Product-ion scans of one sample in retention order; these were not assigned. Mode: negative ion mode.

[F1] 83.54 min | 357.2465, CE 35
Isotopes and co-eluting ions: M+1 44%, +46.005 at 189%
339.300[100.0]
323.257[16.4]
341.274[8.7]
285.212[5.2]
243.181[5.1]
229.164[3.2]
257.216[3.0]
255.256[2.5]
299.356[2.4]
271.182[2.3]

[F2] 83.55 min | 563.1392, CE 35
269.102[100.0]
431.145[17.5]
443.244[3.5]
517.004[1.8]
311.140[1.8]
509.703[1.5]
391.295[1.3]
409.418[1.2]

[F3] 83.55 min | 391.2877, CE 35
345.226[100.0]
373.360[29.5]
375.440[8.5]
277.135[3.9]
347.162[3.7]
295.209[2.8]
372.727[2.1]
255.291[1.9]
149.042[1.9]
374.294[1.9]

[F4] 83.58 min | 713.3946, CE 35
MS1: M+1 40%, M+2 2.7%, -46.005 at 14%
667.374[100.0]
666.768[20.3]
397.283[8.9]
639.414[6.1]
677.320[5.6]
653.358[5.2]
361.385[4.8]
400.891[4.2]
451.078[3.9]
371.058[3.6]

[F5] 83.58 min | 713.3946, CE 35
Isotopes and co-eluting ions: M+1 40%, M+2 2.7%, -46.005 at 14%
668.358[100.0]
667.546[39.6]
697.553[14.2]
695.881[13.6]
282.252[11.2]
696.612[10.8]
356.025[8.8]
483.399[8.7]
622.244[8.4]
266.244[8.1]

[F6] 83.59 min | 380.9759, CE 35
168.984[100.0]
321.142[90.2]
335.366[79.0]
363.323[78.2]
336.657[59.3]
193.849[55.4]
333.250[50.9]
118.982[50.6]
362.372[43.9]
306.943[43.0]

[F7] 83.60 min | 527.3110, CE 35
467.343[100.0]
483.356[5.1]
509.207[4.5]
382.291[2.4]
510.534[2.4]
482.014[2.2]
492.381[1.9]
444.734[1.8]
495.215[1.5]
469.477[1.4]

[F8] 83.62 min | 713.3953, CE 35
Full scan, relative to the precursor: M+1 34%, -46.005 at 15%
668.446[100.0]
667.382[12.3]
670.193[11.1]
614.302[7.6]
694.001[7.2]
624.184[7.1]
669.416[6.3]
591.390[5.3]
540.535[5.2]
552.213[4.9]

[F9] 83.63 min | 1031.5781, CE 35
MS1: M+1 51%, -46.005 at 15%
969.482[100.0]
1013.551[89.2]
513.343[23.1]
721.540[21.8]
839.390[18.9]
902.446[18.3]
988.841[16.2]
755.628[16.1]
458.243[9.7]
845.621[6.6]

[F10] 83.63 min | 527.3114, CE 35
467.451[100.0]
509.360[12.1]
269.260[2.2]
307.314[2.0]
481.218[1.4]
329.383[1.4]
491.670[1.3]
421.738[1.3]
484.000[1.2]
510.311[1.1]

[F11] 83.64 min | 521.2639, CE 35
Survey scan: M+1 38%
433.320[100.0]
152.986[8.8]
475.267[3.9]
503.666[3.6]
375.174[1.6]
434.286[1.5]
447.474[1.4]
485.141[1.4]
497.908[1.3]
407.314[1.1]

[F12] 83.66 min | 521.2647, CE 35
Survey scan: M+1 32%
433.341[100.0]
153.006[5.8]
375.235[2.3]
502.414[2.0]
503.712[1.9]
475.109[1.1]
170.933[1.1]

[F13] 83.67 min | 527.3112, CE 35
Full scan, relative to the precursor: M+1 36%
467.409[100.0]
509.130[9.7]
483.407[5.3]
510.084[4.0]
497.283[3.3]
327.189[2.9]
510.688[2.3]
393.085[2.1]
455.278[2.0]
484.248[1.9]

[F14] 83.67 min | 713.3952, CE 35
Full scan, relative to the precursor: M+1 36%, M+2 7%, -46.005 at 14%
668.388[100.0]
667.375[22.3]
594.260[6.5]
447.392[6.0]
645.045[6.0]
711.640[5.8]
535.242[4.5]
321.202[4.2]
387.154[4.1]
245.109[3.9]

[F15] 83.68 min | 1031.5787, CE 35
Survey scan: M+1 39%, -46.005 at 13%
969.470[100.0]
721.366[58.7]
1013.416[53.0]
987.182[44.3]
626.973[33.8]
327.382[16.6]
995.986[11.7]
970.120[9.6]
913.530[8.8]
950.688[7.1]

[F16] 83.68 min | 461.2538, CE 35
429.331[100.0]
175.055[15.8]
430.354[8.6]
160.040[6.1]
415.213[4.1]
443.322[3.9]
361.422[3.8]
432.973[3.1]
385.193[2.9]
377.213[2.4]

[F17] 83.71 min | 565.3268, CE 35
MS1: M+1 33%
505.411[100.0]
269.174[3.3]
521.065[2.6]
270.185[2.0]
519.138[2.0]
547.437[1.4]
279.344[1.3]

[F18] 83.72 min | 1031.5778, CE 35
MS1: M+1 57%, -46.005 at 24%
969.621[100.0]
1013.434[91.1]
755.457[87.1]
721.835[59.3]
712.655[48.1]
997.781[31.8]
901.575[20.1]
924.578[14.2]
911.857[8.6]
951.782[7.7]

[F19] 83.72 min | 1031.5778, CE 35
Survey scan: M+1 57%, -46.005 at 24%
723.390[100.0]
970.761[88.3]
978.086[73.3]
959.170[68.5]
1012.017[51.3]
704.062[45.0]
988.392[41.0]
722.677[27.2]
702.082[26.0]
658.001[25.7]

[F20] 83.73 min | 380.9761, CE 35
363.368[100.0]
336.367[52.5]
337.364[34.3]
168.975[27.0]
118.887[25.2]
335.040[24.4]
313.332[23.1]
321.234[20.2]
231.085[19.4]
293.932[15.2]

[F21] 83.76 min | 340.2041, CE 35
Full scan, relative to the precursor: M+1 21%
189.044[100.0]
322.387[84.7]
321.286[43.7]
323.400[22.2]
135.090[17.9]
208.124[15.0]
242.141[12.8]
183.158[11.0]
243.893[9.7]
297.142[9.6]

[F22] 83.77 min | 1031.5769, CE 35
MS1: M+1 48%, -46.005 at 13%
722.580[100.0]
720.227[97.7]
958.802[56.9]
840.580[47.5]
531.667[46.0]
700.962[36.8]
1021.057[26.2]
845.667[21.2]
907.646[21.1]
996.609[20.2]

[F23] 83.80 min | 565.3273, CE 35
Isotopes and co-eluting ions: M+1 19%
505.346[100.0]
279.319[6.4]
271.172[4.5]
269.100[4.0]
270.057[3.1]
432.037[2.9]
433.251[2.8]
519.396[2.3]
547.099[1.6]
255.292[1.6]

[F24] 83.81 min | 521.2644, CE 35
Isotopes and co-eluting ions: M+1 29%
434.442[100.0]
433.459[34.9]
152.990[13.8]
504.916[2.9]
503.317[1.7]
153.903[1.4]
302.292[1.3]
396.376[1.3]
507.433[1.1]
504.104[1.1]

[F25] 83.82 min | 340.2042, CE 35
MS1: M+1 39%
189.092[100.0]
321.399[43.0]
322.322[38.8]
242.209[16.6]
135.017[11.5]
325.296[11.5]
244.105[9.2]
323.266[8.7]
257.226[8.3]
324.381[5.3]

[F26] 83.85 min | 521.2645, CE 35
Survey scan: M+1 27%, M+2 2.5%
434.310[100.0]
433.375[29.0]
152.913[5.9]
503.906[2.5]
171.121[1.5]
504.546[1.2]
305.248[1.0]

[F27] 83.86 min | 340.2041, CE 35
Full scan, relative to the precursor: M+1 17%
189.051[100.0]
321.300[47.5]
322.293[43.9]
242.138[14.7]
135.100[14.5]
323.195[11.8]
244.197[10.5]
208.073[9.3]
243.036[9.3]
240.224[7.4]

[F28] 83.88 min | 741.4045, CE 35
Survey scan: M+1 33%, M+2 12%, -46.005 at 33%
695.199[100.0]
687.669[80.2]
409.312[50.2]
405.266[47.2]
505.414[32.7]
446.392[29.5]
263.323[21.2]
545.412[15.2]
291.281[14.4]
722.824[14.1]

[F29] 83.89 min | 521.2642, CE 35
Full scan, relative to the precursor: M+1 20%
434.334[100.0]
433.405[29.4]
152.934[10.2]
454.400[2.0]
170.972[1.9]
504.310[1.9]
485.991[1.9]
503.316[1.6]
476.195[1.5]
390.340[1.4]

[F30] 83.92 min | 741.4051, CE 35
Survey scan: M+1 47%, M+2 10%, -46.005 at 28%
734.018[100.0]
697.440[77.4]
505.474[62.5]
643.515[50.3]
723.515[41.6]
677.310[37.1]
451.553[36.4]
284.162[29.9]
694.747[23.6]
587.466[22.5]

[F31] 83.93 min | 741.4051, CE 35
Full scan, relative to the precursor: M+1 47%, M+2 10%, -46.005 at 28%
596.004[100.0]
626.536[95.1]
506.819[61.1]
536.355[60.6]
464.482[49.2]
733.418[47.1]
446.275[39.9]
588.688[39.0]
618.623[30.5]
292.969[28.3]

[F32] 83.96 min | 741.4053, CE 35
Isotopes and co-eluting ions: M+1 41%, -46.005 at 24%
722.899[100.0]
695.321[93.3]
541.629[43.2]
677.126[41.6]
505.555[37.4]
459.448[23.9]
547.517[23.4]
253.053[21.9]
707.653[21.9]
651.910[21.2]

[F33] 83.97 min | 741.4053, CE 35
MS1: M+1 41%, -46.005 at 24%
480.453[100.0]
695.914[91.1]
449.460[73.4]
612.064[59.1]
724.594[51.8]
444.477[50.5]
587.280[44.8]
630.256[44.4]
675.172[44.4]
291.273[44.2]

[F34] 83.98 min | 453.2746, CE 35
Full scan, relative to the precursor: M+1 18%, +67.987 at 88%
255.305[100.0]
256.259[26.0]
197.100[2.3]
215.062[2.1]

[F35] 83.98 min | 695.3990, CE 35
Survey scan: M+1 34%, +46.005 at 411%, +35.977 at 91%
677.223[100.0]
631.075[93.8]
649.190[41.7]
441.260[36.3]
651.257[29.6]
209.177[24.5]
672.081[23.8]
249.177[22.5]
588.869[16.6]
413.457[15.2]

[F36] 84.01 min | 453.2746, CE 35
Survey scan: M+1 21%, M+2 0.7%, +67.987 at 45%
255.276[100.0]
407.370[4.7]
197.033[1.6]
215.065[1.5]

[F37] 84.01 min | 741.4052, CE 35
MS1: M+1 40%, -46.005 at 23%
696.208[100.0]
725.192[96.1]
412.461[78.3]
658.257[76.7]
505.422[57.2]
715.959[34.2]
610.412[29.4]
524.453[29.0]
645.438[28.6]
727.268[25.1]

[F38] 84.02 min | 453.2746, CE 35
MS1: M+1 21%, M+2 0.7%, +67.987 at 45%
255.302[100.0]
256.279[22.8]
197.083[2.2]
215.094[1.5]

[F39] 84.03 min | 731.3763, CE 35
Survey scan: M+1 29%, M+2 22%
249.219[100.0]
209.183[47.6]
445.286[43.7]
677.414[16.1]
695.483[15.1]
713.165[14.4]
252.967[7.4]
685.101[6.4]
485.248[4.9]
699.275[4.7]

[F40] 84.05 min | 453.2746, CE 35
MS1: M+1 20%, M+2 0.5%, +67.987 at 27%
255.250[100.0]
407.407[3.2]
197.083[2.2]
215.049[1.3]

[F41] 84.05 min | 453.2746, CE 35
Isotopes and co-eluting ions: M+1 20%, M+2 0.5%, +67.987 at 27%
255.316[100.0]
256.264[30.0]
197.119[2.0]
215.067[1.6]

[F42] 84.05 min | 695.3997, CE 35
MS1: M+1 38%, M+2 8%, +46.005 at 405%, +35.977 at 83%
677.030[100.0]
249.302[67.9]
631.025[49.2]
415.676[42.8]
463.222[30.1]
581.810[23.2]
650.800[19.1]
591.388[17.8]
501.267[16.8]
651.608[15.6]

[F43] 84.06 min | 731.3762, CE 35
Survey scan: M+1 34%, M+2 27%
249.282[100.0]
209.140[44.5]
253.271[20.6]
445.109[17.7]
677.177[14.1]
695.340[8.8]
711.387[7.7]
485.072[7.6]
713.076[7.3]
494.173[5.9]

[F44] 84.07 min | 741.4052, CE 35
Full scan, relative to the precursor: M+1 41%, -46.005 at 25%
507.414[100.0]
725.314[94.5]
713.097[90.8]
505.825[42.9]
643.413[37.4]
465.701[31.8]
679.244[30.0]
697.144[28.7]
412.376[24.8]
659.272[22.6]

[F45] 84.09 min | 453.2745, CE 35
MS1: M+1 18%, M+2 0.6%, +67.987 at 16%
255.251[100.0]
407.377[3.1]
197.046[2.7]
215.089[1.1]

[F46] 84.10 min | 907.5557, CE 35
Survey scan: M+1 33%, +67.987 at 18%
453.432[100.0]
629.148[22.9]
755.699[21.8]
452.104[21.6]
495.407[16.3]
771.550[14.1]
863.805[13.2]
565.191[9.6]
877.745[7.2]
583.534[6.5]

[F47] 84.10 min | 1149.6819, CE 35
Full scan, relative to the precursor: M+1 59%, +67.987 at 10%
764.547[100.0]
873.704[74.7]
1043.505[65.0]
837.325[49.9]
778.051[31.4]

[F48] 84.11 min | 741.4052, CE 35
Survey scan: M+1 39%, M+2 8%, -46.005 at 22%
725.297[100.0]
507.346[94.1]
413.460[74.7]
707.246[56.0]
567.143[55.2]
697.558[47.9]
479.320[45.0]
679.626[38.8]
715.163[35.3]
684.287[34.9]

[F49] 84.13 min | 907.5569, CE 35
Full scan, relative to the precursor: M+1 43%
453.480[100.0]
889.392[49.0]
861.309[39.6]
856.364[26.0]
871.611[23.9]
873.463[21.4]
729.092[19.4]
705.545[17.6]
679.072[14.6]
879.632[13.9]

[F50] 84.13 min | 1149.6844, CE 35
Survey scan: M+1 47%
1029.443[100.0]
818.716[83.5]

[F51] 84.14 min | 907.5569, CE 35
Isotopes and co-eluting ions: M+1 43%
453.471[100.0]
454.672[36.4]
890.319[34.5]
652.632[29.9]
834.614[28.3]
867.977[20.0]
607.365[10.4]
704.774[7.5]
578.006[7.5]
608.026[7.1]

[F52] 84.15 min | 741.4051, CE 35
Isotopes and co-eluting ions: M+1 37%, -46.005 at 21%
734.408[100.0]
507.548[58.6]
697.326[54.4]
725.317[43.7]
707.424[34.3]
511.330[30.0]
573.785[29.8]
499.551[27.6]
403.318[24.3]
483.508[22.9]

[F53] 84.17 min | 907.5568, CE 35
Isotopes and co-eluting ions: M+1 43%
453.467[100.0]
762.368[27.8]
565.436[22.0]
647.218[21.2]
888.586[20.0]
452.246[19.6]
614.458[17.7]
777.023[17.1]
631.533[16.8]
741.381[15.6]

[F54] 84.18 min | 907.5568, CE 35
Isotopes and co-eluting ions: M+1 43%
453.395[100.0]
816.419[14.4]
810.289[9.3]
890.425[8.9]
862.303[8.8]
454.500[7.6]
753.786[6.2]
255.292[5.8]
429.262[4.2]
554.249[3.9]

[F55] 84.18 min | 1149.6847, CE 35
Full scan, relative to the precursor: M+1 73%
747.003[100.0]
1147.995[31.0]
1089.648[24.5]
738.179[20.8]
818.368[15.2]
378.978[13.7]
1073.686[13.6]
873.600[10.6]
1130.408[9.6]

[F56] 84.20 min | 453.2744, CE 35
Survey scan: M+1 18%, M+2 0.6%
256.245[100.0]
255.303[48.8]
257.238[31.7]
197.064[1.8]

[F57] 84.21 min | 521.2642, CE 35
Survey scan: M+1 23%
433.288[100.0]
453.378[25.6]
152.997[8.9]
503.449[1.3]
405.362[1.2]
434.342[1.2]
171.059[1.1]

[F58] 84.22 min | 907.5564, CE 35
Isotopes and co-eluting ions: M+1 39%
453.284[100.0]
890.239[40.2]
454.170[37.6]
876.347[34.0]
865.868[18.5]
872.364[14.7]
864.276[14.1]
710.429[13.4]
599.499[8.1]
823.667[6.7]

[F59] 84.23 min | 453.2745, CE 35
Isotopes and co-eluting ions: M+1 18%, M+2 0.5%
256.276[100.0]
257.285[31.3]
197.084[2.1]
215.157[1.5]

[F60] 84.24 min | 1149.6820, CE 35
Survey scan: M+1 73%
892.745[100.0]
960.265[51.5]
1106.556[22.4]

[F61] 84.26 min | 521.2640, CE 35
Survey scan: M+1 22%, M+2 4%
433.374[100.0]
453.316[36.9]
152.988[7.3]
475.414[2.1]

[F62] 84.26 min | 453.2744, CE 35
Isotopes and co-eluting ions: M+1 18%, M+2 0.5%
256.252[100.0]
257.223[28.8]
197.131[2.5]
409.388[1.1]
215.081[1.0]

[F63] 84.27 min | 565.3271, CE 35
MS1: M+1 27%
506.448[100.0]
505.302[16.3]

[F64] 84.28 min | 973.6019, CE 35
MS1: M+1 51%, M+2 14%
453.449[100.0]
483.510[4.2]
893.401[3.0]
927.580[2.9]
853.139[1.9]
585.039[1.7]
797.805[1.5]
638.300[1.5]

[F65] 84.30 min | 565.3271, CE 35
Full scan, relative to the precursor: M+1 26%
505.360[100.0]

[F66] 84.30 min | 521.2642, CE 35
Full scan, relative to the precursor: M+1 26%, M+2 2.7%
433.291[100.0]
453.434[49.1]
152.963[10.8]
503.578[2.5]
170.952[2.2]
475.307[2.0]
434.099[1.7]
504.597[1.6]
476.686[1.1]

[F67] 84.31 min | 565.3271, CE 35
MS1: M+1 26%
506.364[100.0]
505.408[43.8]

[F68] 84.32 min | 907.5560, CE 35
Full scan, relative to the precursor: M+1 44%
865.689[100.0]
455.432[82.3]
435.404[81.1]
749.736[77.3]
891.707[71.3]
453.216[61.4]
873.389[48.5]
383.199[46.0]
579.646[41.7]
821.456[32.7]

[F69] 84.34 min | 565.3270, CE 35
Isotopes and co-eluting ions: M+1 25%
505.336[100.0]

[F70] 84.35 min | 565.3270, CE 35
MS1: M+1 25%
506.381[100.0]
505.453[70.6]

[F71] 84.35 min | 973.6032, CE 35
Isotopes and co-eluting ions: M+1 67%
453.362[100.0]
885.423[1.2]

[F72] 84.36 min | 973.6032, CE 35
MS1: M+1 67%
453.281[100.0]
454.461[56.0]
956.169[3.6]
928.593[2.9]
861.899[2.8]
908.184[2.7]
644.344[2.1]
902.500[1.1]

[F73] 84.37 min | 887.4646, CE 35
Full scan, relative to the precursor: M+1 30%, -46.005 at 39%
671.296[100.0]
579.299[91.7]
691.514[81.8]
866.992[77.6]
742.416[65.1]
842.738[51.0]
543.435[50.7]
556.482[47.2]
841.235[43.8]
837.618[43.8]

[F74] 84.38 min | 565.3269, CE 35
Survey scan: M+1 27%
505.352[100.0]

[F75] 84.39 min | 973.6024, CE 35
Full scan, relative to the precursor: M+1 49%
453.355[100.0]
454.269[37.1]
625.468[2.8]
730.285[1.5]
956.611[1.4]

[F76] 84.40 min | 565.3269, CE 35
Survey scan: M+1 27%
507.395[100.0]
506.450[63.4]
505.326[6.7]
521.524[4.5]
549.319[1.5]

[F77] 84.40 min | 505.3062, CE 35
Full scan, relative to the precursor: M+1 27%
279.250[100.0]
225.105[2.1]
243.067[1.9]
459.482[1.1]
486.811[1.0]

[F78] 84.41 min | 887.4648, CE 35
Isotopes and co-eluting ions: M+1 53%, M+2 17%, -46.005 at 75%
803.178[100.0]
625.275[77.1]
841.203[67.3]
807.401[55.4]
593.365[45.8]
465.484[45.4]
851.244[43.9]
770.839[40.8]
453.516[38.9]
324.707[38.6]

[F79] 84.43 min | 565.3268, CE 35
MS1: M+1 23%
507.454[100.0]
506.482[36.3]
505.411[11.1]

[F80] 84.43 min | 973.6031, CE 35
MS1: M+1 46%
453.295[100.0]
454.263[45.5]
931.587[3.1]
506.497[2.3]
923.845[2.1]
644.306[1.7]
582.776[1.2]

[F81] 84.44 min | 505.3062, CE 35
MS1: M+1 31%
279.283[100.0]
225.043[2.5]
243.126[1.3]

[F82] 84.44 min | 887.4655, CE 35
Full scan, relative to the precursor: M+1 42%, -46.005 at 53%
869.729[100.0]
871.798[57.4]
851.922[54.8]
542.253[41.6]
855.634[37.5]
387.179[34.2]
592.574[33.6]
775.677[28.8]
585.103[28.0]
798.129[26.6]

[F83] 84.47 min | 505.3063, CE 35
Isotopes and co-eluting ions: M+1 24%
279.238[100.0]
225.089[3.0]
243.078[1.8]

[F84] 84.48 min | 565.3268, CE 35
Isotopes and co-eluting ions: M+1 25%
507.438[100.0]
506.348[25.6]
505.345[6.5]

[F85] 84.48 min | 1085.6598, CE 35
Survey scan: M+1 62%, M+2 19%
1041.376[100.0]
1049.920[66.0]
1066.054[65.9]
743.269[61.8]
570.900[54.5]
1023.569[23.2]

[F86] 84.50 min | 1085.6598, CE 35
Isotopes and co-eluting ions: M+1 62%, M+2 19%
996.457[100.0]
1066.265[60.1]
979.107[22.6]

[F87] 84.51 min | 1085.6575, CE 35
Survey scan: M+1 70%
872.747[100.0]
807.343[88.5]
1000.933[61.1]

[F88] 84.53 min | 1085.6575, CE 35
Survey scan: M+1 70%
833.430[100.0]
924.254[59.2]
1040.925[49.6]
1042.269[28.2]
774.492[24.5]
1025.403[19.4]
1042.938[11.9]
1068.844[11.2]

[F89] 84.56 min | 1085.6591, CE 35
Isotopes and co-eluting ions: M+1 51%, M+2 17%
582.494[100.0]
1067.207[76.7]
1066.212[76.6]
539.421[41.6]
909.533[37.9]
653.397[31.0]
1027.557[28.1]
940.891[12.8]

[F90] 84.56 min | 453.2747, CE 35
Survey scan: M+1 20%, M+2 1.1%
255.296[100.0]
256.296[58.1]
197.007[2.9]
408.312[2.4]
215.102[1.2]

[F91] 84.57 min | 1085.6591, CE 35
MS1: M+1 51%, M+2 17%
1058.388[100.0]

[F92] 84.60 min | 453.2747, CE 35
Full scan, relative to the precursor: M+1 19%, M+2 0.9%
255.268[100.0]
407.432[7.8]
197.059[2.0]
215.078[1.9]

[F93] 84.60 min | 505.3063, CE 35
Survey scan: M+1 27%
279.294[100.0]
280.346[49.7]
225.119[2.8]
243.171[1.9]

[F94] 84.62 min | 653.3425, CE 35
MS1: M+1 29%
465.564[100.0]
607.756[95.8]
635.367[58.3]
421.423[43.6]
473.070[36.5]
634.747[33.0]
611.581[29.4]
633.872[28.4]
609.221[25.3]
644.471[23.8]

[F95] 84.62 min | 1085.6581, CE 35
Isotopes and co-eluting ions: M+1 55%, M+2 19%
775.374[100.0]
811.338[66.0]
996.807[30.0]
937.057[28.0]
1042.658[10.6]

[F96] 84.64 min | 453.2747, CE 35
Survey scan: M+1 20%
255.232[100.0]
407.439[10.1]
197.063[2.3]
215.083[1.2]

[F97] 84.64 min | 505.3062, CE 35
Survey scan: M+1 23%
279.301[100.0]
280.286[43.3]
225.118[2.9]
243.173[2.2]

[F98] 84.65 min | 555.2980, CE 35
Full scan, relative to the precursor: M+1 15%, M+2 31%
505.306[100.0]
537.855[10.5]
311.353[8.1]
467.650[7.4]
511.651[6.8]
187.030[6.3]
482.961[3.5]
521.397[2.9]
277.333[2.3]
293.176[1.8]

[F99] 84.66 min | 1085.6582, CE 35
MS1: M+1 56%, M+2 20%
734.414[100.0]
389.379[45.4]
373.250[24.0]
826.733[14.2]
1057.630[5.7]

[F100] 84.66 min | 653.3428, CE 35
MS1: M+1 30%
607.260[100.0]
635.587[95.0]
227.172[69.8]
397.485[65.9]
509.327[56.6]
512.243[55.7]
565.297[45.8]
609.160[44.5]
597.224[36.1]
447.144[33.6]

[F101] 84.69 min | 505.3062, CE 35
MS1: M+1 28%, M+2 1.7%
279.295[100.0]
280.302[47.9]
225.090[3.3]
243.242[1.9]

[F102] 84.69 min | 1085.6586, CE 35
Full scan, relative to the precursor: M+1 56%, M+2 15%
1073.903[100.0]
990.052[50.3]
531.357[43.1]
1040.893[35.3]

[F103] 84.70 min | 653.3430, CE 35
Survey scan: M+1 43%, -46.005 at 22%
579.547[100.0]
607.214[83.3]
630.727[72.5]
609.582[68.9]
397.286[64.6]
591.228[43.7]
311.309[43.1]
563.419[30.9]
589.017[29.7]
635.413[29.2]

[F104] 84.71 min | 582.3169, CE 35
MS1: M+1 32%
505.246[100.0]
440.472[11.1]
519.392[6.2]
437.277[4.0]
299.037[3.5]
522.739[2.9]
499.208[2.3]
484.463[2.3]
257.097[2.1]
545.221[1.6]

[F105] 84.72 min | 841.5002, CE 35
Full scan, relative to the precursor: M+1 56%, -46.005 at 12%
397.326[100.0]
591.312[76.3]
629.326[54.3]
647.370[52.7]
379.390[45.7]
823.631[35.3]
563.199[34.3]
609.366[33.0]
797.507[30.2]
545.443[29.4]

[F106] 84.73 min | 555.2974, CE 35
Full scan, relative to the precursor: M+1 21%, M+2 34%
505.381[100.0]
277.129[10.3]
509.607[7.9]
242.923[6.6]
536.927[6.4]
471.154[6.2]
371.382[5.7]
224.951[5.3]
423.205[4.8]
513.204[3.5]

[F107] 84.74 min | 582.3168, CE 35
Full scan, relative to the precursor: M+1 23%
505.487[100.0]
568.553[13.9]
564.195[12.1]
504.336[9.9]
402.342[8.9]
537.975[8.7]
536.510[7.6]
502.055[6.5]
310.943[5.8]
498.351[4.1]

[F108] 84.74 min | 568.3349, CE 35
508.455[100.0]
507.495[32.9]
506.396[18.7]
522.026[6.2]
505.552[3.3]
432.396[3.1]
509.208[2.1]
488.508[1.8]
408.260[1.3]
532.323[1.1]

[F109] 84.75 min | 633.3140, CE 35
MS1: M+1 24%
615.301[100.0]
573.321[94.9]
570.646[55.9]
318.938[48.7]
616.457[45.3]
631.313[36.7]
539.683[32.5]
589.640[31.9]
587.198[28.3]
487.246[25.3]

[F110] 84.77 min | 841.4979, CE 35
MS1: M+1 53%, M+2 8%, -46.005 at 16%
591.292[100.0]
563.151[45.6]
269.063[35.6]
651.598[24.5]
415.333[21.1]
797.604[20.9]
629.201[17.1]
397.323[15.3]
661.415[13.0]
749.383[12.0]

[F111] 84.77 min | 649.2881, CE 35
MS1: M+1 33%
565.348[100.0]
605.241[97.2]
631.384[13.9]
505.463[13.4]
589.312[11.0]
607.538[5.5]
603.212[4.3]
517.426[4.2]
187.172[3.0]
595.518[2.7]

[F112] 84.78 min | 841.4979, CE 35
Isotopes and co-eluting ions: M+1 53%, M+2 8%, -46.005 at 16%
609.508[100.0]
592.538[91.7]
630.303[87.8]
379.135[83.0]
591.564[61.0]
798.697[58.5]
269.027[45.7]
744.560[42.2]
533.659[38.4]
647.149[36.5]

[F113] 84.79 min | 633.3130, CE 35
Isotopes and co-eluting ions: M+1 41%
615.447[100.0]
573.366[86.8]
616.448[68.8]
557.502[41.8]
589.596[38.5]
551.760[37.2]
249.210[27.3]
565.189[20.8]
539.462[20.8]
505.353[19.9]

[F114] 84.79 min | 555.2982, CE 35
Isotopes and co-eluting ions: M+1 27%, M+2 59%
505.436[100.0]
537.524[12.6]
457.043[8.7]
311.352[7.7]
261.116[5.5]
492.118[4.3]
508.960[3.9]
385.425[3.8]
539.052[3.5]
523.400[3.1]

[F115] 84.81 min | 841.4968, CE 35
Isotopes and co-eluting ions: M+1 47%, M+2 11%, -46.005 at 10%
591.109[100.0]
609.307[50.9]
397.191[48.2]
269.240[47.8]
629.093[47.6]
779.456[35.8]
807.462[30.4]
647.175[24.7]
591.751[24.5]
795.173[24.2]

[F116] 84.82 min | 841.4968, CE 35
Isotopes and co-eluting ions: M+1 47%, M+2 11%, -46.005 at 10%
397.100[100.0]
798.813[72.3]
796.228[63.4]
591.218[62.8]
824.933[61.4]
564.346[50.0]
356.939[46.4]
808.718[45.6]
782.006[44.8]
270.266[39.5]

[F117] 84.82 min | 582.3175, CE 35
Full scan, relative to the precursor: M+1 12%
505.379[100.0]
491.743[25.9]
564.339[17.9]
489.856[14.7]
501.015[14.7]
452.202[11.9]
522.525[11.7]
415.302[11.6]
549.635[10.5]
486.267[9.8]

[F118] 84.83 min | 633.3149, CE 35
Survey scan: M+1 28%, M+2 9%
615.277[100.0]
565.259[93.4]
461.454[91.9]
586.816[51.4]
465.173[49.2]
575.774[44.1]
462.909[41.0]
557.498[37.2]
305.271[36.1]
591.042[35.5]

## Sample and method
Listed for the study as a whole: Petroselinum crispum, blank sample
Acquired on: LTQ-FT (Thermo Fisher Scientific)
Sample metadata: tissue: shoot; cultivar: Paramount; organism: Petroselinum crispum
Study: LC-MS analysis of parsley
